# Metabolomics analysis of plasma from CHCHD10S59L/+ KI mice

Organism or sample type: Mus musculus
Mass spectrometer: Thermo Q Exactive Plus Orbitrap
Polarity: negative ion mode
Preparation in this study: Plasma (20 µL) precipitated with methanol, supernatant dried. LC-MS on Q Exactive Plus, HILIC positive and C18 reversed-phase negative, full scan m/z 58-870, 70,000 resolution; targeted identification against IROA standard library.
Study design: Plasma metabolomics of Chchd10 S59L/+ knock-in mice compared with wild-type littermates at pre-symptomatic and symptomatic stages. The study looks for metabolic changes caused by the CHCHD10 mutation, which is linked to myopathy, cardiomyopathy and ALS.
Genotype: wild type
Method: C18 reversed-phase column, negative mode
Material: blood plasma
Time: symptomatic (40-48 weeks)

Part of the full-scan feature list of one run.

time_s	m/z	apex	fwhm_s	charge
47	649.017	1.9e5	1	-
47	751.870	9.6e5	2	-
47	683.882	9.5e5	2	-
47	375.985	9.2e5	2	-
47	443.973	8.5e5	2	-
47	307.998	7.5e5	2	-
47	704.937	6.8e5	2	1
47	803.883	5.9e5	2	-
47	132.922	5.0e5	1	-
47	819.857	4.6e5	2	-
47	495.966	3.7e5	2	-
47	631.940	3.7e5	2	-
47	647.937	3.5e5	2	-
47	617.925	2.8e5	2	-
47	772.364	2.4e5	2	-
47	579.927	2.3e5	2	-
47	738.373	2.0e5	2	-
47	780.352	1.9e5	2	-
48	735.896	1.1e6	2	-
48	547.906	1.1e6	2	-
48	636.949	1.0e6	2	-
48	756.950	1.0e6	2	-
48	568.961	1.0e6	2	-
48	615.894	1.0e6	2	-
48	343.944	8.7e5	2	-
48	432.986	7.3e5	2	-
48	824.937	5.6e5	2	-
48	772.925	5.6e5	2	-
48	563.953	4.6e5	2	-
48	840.910	4.0e5	1	-
48	240.010	3.9e5	2	-
48	131.045	3.8e5	5	-
48	199.033	3.8e5	3	-
48	79.956	3.6e5	1	-
48	806.359	3.4e5	2	-
48	699.928	3.3e5	1	-
48	699.984	3.1e5	2	-
48	427.978	2.9e5	1	-
48	663.911	2.7e5	1	-
48	729.939	2.6e5	1	-
